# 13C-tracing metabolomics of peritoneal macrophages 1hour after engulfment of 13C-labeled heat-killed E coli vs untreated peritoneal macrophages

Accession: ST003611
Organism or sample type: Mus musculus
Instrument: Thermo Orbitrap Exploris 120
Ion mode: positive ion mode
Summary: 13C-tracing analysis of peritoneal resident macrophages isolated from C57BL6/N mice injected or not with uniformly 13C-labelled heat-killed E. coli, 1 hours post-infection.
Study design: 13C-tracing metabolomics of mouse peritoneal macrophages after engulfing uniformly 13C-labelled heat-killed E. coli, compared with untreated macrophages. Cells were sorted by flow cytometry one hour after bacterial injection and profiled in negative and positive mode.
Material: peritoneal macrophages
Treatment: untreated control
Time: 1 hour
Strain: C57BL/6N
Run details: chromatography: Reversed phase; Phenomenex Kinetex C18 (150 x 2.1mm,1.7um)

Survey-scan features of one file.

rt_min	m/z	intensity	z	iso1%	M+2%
4.13	217.003	2.0e5	-	-	-
4.13	173.956	1.9e5	-	-	-
4.13	213.983	7.3e4	-	-	-
4.13	201.975	6.6e4	-	-	-
4.13	197.463	6.4e4	-	-	-
4.14	167.013	4.2e5	-	-	-
4.14	288.919	8.4e4	-	-	-
4.14	238.928	3.8e5	-	-	-
4.14	272.403	7.7e4	-	-	-
4.14	78.500	7.6e4	-	-	-
4.15	194.983	1.4e5	-	-	-
4.15	86.006	9.1e4	-	-	-
4.15	131.035	7.8e4	-	-	-
4.15	68.993	1.4e6	-	-	-
4.15	89.003	8.6e4	-	-	-
4.15	224.989	6.3e4	-	-	-
4.15	263.865	6.1e4	-	-	-
4.15	190.004	2.2e5	-	-	-
4.15	110.024	1.6e5	-	-	-
4.15	91.028	1.6e5	-	-	-
4.15	110.523	1.4e5	-	-	-
4.15	99.515	1.2e5	-	-	-
4.15	143.959	1.1e5	-	-	-
4.15	219.019	8.4e4	-	-	-
4.15	115.075	6.2e4	-	-	-
4.16	356.863	1.4e5	-	-	-
4.16	158.972	1.3e5	-	-	-
4.16	161.970	9.8e4	-	-	-
4.16	155.003	9.3e4	-	-	-
4.16	226.954	8.1e4	-	-	-
4.16	191.001	6.9e4	-	-	-
4.16	251.201	6.7e4	-	-	-
4.16	101.012	6.4e4	-	-	-
4.17	91.009	7.4e4	-	-	-
4.17	110.028	7.0e4	-	-	-
4.17	143.070	7.0e4	-	-	-
4.17	232.961	7.1e4	-	-	-
4.17	295.227	7.0e4	-	-	-
4.17	233.960	6.1e4	-	-	-
4.18	68.993	1.2e6	-	-	-
4.18	78.500	8.6e4	-	-	-
4.18	141.962	6.3e4	-	-	-
4.18	129.536	6.2e4	-	-	-
4.18	260.924	7.5e4	-	-	-
4.19	101.060	6.9e4	-	-	-
4.19	144.982	1.1e6	-	-	-
4.19	90.507	5.8e5	-	-	-
4.19	112.520	2.3e5	-	-	-
4.19	143.959	1.2e5	-	-	-
4.19	83.039	7.3e4	-	-	-
4.19	265.253	6.6e4	-	-	-
4.19	173.980	6.1e4	-	-	-
4.20	118.528	1.5e6	-	-	-
4.20	113.961	1.5e5	-	-	-
4.21	81.521	8.5e5	-	-	-
4.21	101.012	8.3e4	-	-	-
4.21	156.966	9.1e5	-	-	-
4.21	108.015	7.5e4	-	-	-
4.21	138.480	6.7e4	-	-	-
4.21	486.961	6.5e4	-	-	-
4.21	291.907	6.2e4	-	-	-
4.22	158.972	1.5e5	-	-	-
4.22	119.528	1.2e5	-	-	-
4.22	215.440	1.1e5	-	-	-
4.22	113.060	6.6e4	-	-	-
4.22	182.990	1.2e5	-	-	-
4.22	209.428	8.5e4	-	-	-
4.23	158.963	2.3e5	-	-	-
4.23	167.944	1.0e5	-	-	-
4.23	113.967	8.8e4	-	-	-
4.23	91.028	1.6e5	-	-	-
4.24	68.993	1.2e6	-	-	-
4.24	90.508	3.5e5	-	-	-
4.24	111.023	1.3e5	-	-	-
4.24	109.516	7.4e4	-	-	-
4.24	143.959	8.3e4	-	-	-
4.24	113.960	8.0e4	-	-	-
4.24	288.891	6.7e4	-	-	-
4.25	144.982	8.5e5	-	-	-
4.25	90.507	5.5e5	-	-	-
4.25	111.522	4.6e5	-	-	-
4.25	182.980	8.4e4	-	-	-
4.25	328.868	8.0e4	-	-	-
4.25	154.986	6.8e4	-	-	-
4.25	101.096	6.8e4	-	-	-
4.26	78.500	7.4e4	-	-	-
4.26	115.017	7.1e4	-	-	-
4.26	228.943	6.9e4	-	-	-
4.26	272.403	6.8e4	-	-	-
4.26	67.996	6.2e4	-	-	-
4.27	92.522	6.9e4	-	-	-
4.27	199.169	8.1e4	-	-	-
4.28	210.933	2.4e5	-	-	-
4.28	119.029	1.7e5	-	-	-
4.28	82.022	6.2e4	-	-	-
4.28	77.999	1.6e6	-	-	-
4.28	247.965	6.7e4	-	-	-
4.29	232.924	6.2e4	-	-	-
4.29	156.991	2.8e5	-	-	-
4.30	81.521	9.1e5	-	-	-
4.30	288.893	7.1e4	-	-	-
4.31	143.959	7.9e4	-	-	-
4.31	78.500	7.1e4	-	-	-
4.31	283.190	6.7e4	-	-	-
4.32	88.509	1.4e6	-	-	-
4.32	118.528	1.2e6	-	-	-
4.33	72.937	6.4e4	-	-	-
4.34	68.994	1.0e6	-	-	-
4.35	99.516	1.1e5	-	-	-
4.35	119.029	1.0e5	-	-	-
4.35	72.937	7.0e4	-	-	-
4.36	112.520	1.3e5	-	-	-
4.36	94.547	6.1e4	-	-	-
4.37	100.014	1.7e5	-	-	-
4.37	68.495	6.6e4	-	-	-
4.37	197.117	6.5e4	-	-	-
4.39	81.521	9.0e5	-	-	-
4.39	119.030	1.2e5	-	-	-
4.39	78.500	7.4e4	-	-	-
4.39	115.964	3.3e5	-	-	-
4.40	156.991	2.2e5	-	-	-
4.40	118.528	1.1e6	-	-	-
4.41	158.957	7.0e4	-	-	-
4.42	98.014	1.7e6	-	-	-
4.42	171.993	1.7e6	-	-	-
4.42	68.993	7.7e5	-	-	-
4.42	114.972	6.1e5	-	-	-
4.42	202.078	1.3e6	-	-	-
4.43	118.528	1.2e6	-	-	-
4.44	156.991	2.0e5	-	-	-
4.45	125.986	3.6e5	-	-	-
4.46	184.986	5.4e5	-	-	-
4.46	158.966	7.7e4	-	-	-
4.46	101.012	9.5e4	-	-	-
4.46	228.943	6.3e4	-	-	-
4.46	119.030	1.2e5	-	-	-
4.47	68.993	8.3e5	-	-	-
4.47	89.011	8.1e4	-	-	-
4.48	112.520	8.4e4	-	-	-
4.48	158.965	8.6e4	-	-	-
4.48	182.990	8.4e4	-	-	-
4.48	87.505	7.3e4	-	-	-
4.50	100.014	1.9e5	-	-	-
4.50	143.959	9.9e4	-	-	-
4.50	182.990	6.5e4	-	-	-
4.51	110.522	1.1e6	-	-	-
4.51	111.024	6.7e4	-	-	-
4.51	184.986	5.3e5	-	-	-
4.52	171.993	1.3e6	-	-	-
4.52	118.528	1.0e6	-	-	-
4.53	184.986	5.3e5	-	-	-
4.53	158.963	1.6e5	-	-	-
4.53	87.505	6.3e4	-	-	-
4.53	119.029	1.2e5	-	-	-
4.54	91.028	1.6e5	-	-	-
4.54	115.964	2.4e5	-	-	-
4.54	200.991	6.7e4	-	-	-
4.54	109.516	6.7e4	-	-	-
4.55	100.510	8.9e5	-	-	-
4.55	98.016	1.0e5	-	-	-
4.55	115.964	2.1e5	-	-	-
4.56	158.966	7.3e4	-	-	-
4.57	81.521	8.0e5	-	-	-
4.57	184.986	4.9e5	-	-	-
4.57	119.029	1.1e5	-	-	-
4.57	143.959	7.8e4	-	-	-
4.58	88.509	1.0e6	-	-	-
4.58	119.536	6.6e4	-	-	-
4.59	90.507	3.8e5	-	-	-
4.59	158.964	1.3e5	-	-	-
4.60	83.039	6.6e4	-	-	-
4.60	119.029	1.2e5	-	-	-
4.60	115.964	2.2e5	-	-	-
4.60	91.028	1.3e5	-	-	-
4.60	143.959	9.2e4	-	-	-
4.60	171.102	6.9e4	-	-	-
4.62	118.528	9.1e5	-	-	-
4.62	68.993	6.4e5	-	-	-
4.63	90.507	3.7e5	-	-	-
4.63	143.959	7.5e4	-	-	-
4.64	91.028	1.2e5	-	-	-
4.64	200.991	6.5e4	-	-	-
4.65	79.018	4.1e5	-	-	-
4.65	156.991	1.3e5	-	-	-
4.65	119.029	1.1e5	-	-	-
4.65	143.959	8.5e4	-	-	-
4.65	90.507	3.8e5	-	-	-
4.65	87.506	7.2e4	-	-	-
4.67	176.972	1.5e6	-	-	-
4.68	68.993	6.5e5	-	-	-
4.68	143.959	8.7e4	-	-	-
4.69	101.012	1.0e5	-	-	-
4.69	90.055	6.5e4	-	-	-
4.70	119.029	9.3e4	-	-	-
4.70	176.972	1.5e6	-	-	-
4.70	90.507	3.8e5	-	-	-
4.70	87.506	7.4e4	-	-	-
4.71	115.964	2.0e5	-	-	-
4.71	98.016	1.0e5	-	-	-
4.71	112.520	6.1e4	-	-	-
